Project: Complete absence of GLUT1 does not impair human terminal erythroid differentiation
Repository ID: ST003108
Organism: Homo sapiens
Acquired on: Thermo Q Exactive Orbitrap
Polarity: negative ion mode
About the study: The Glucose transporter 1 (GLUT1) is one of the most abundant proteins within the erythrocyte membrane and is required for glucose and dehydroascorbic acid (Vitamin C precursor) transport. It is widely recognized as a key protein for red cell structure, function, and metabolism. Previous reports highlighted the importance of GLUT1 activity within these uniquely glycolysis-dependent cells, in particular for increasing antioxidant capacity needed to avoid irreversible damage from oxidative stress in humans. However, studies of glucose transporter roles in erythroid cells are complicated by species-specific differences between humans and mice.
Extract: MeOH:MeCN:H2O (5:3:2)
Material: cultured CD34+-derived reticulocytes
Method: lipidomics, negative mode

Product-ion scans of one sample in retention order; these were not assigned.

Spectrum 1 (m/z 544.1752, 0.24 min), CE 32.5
mass <- c(74.0233, 78.9577, 92.9267, 94.9235, 128.0341, 143.0452, 158.9249, 160.0066, 179.0447, 237.0910, 254.0778, 272.0880, 288.0655, 306.0761, 499.3030)
relInt <- c(47, 65, 228, 77, 111, 194, 58, 71, 62, 1000, 97, 86, 59, 300, 61)

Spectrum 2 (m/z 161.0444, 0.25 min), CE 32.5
mass <- c(57.0331, 59.0124, 71.0123, 85.0280, 99.0437, 101.0230, 117.0544, 131.0336, 143.0339, 161.0445)
relInt <- c(851, 259, 32, 42, 1000, 312, 10, 14, 11, 229)

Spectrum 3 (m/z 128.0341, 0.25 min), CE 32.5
mass <- c(82.0283, 84.0441, 128.0340)
relInt <- c(26, 6, 1000)

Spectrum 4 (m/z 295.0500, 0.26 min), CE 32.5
mass <- c(79.9557, 92.1009, 94.9236, 237.0911, 295.0500)
relInt <- c(27, 10, 20, 1000, 95)

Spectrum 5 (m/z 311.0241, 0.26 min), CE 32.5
mass <- c(79.9559, 92.9266, 94.9236, 96.9205, 237.0910, 311.0255)
relInt <- c(26, 41, 86, 17, 1000, 13)

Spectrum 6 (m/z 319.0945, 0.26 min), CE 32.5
mass <- c(79.9557, 92.9265, 94.9236, 96.9207, 237.0910)
relInt <- c(32, 20, 41, 14, 1000)

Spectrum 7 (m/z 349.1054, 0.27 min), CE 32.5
mass <- c(78.9577, 79.9562, 89.0231, 92.0989, 92.9265, 94.9236, 96.9681, 102.9548, 116.9712, 118.9682, 136.9075, 179.9580, 237.0911, 237.1262, 238.0942, 238.1160, 252.1675, 349.1039)
relInt <- c(14, 29, 32, 20, 272, 252, 61, 13, 33, 11, 10, 11, 1000, 15, 64, 10, 11, 28)

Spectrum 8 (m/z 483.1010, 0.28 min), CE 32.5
mass <- c(59.0124, 79.9562, 92.9266, 94.9236, 141.0155, 145.0609, 237.0910, 319.0944)
relInt <- c(19, 13, 23, 25, 29, 11, 1000, 74)

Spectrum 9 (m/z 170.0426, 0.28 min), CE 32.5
mass <- c(59.0124, 88.0389)
relInt <- c(54, 1000)

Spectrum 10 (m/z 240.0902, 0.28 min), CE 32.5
mass <- c(59.0124, 60.0157, 62.8948, 63.0504, 64.9907, 71.0122, 81.9516, 81.9599, 89.0227, 90.0260, 110.0234, 128.0340, 140.9111, 141.0155, 142.0188, 224.0271, 240.0900)
relInt <- c(293, 141, 25, 23, 18, 34, 165, 21, 32, 29, 291, 31, 20, 51, 71, 48, 1000)

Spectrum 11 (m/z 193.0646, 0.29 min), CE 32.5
mass <- c(78.9576, 79.9561, 92.0998, 92.9263, 94.9236, 110.8973, 118.1559, 159.1504, 193.0645)
relInt <- c(156, 204, 98, 125, 1000, 77, 84, 63, 784)

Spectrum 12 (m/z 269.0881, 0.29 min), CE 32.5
mass <- c(59.0123, 71.0123, 78.9577, 89.0230, 91.0464, 92.0996, 92.9267, 94.9234, 157.9478, 171.1025, 182.1981, 237.8912)
relInt <- c(114, 79, 75, 1000, 50, 72, 203, 304, 49, 51, 54, 52)
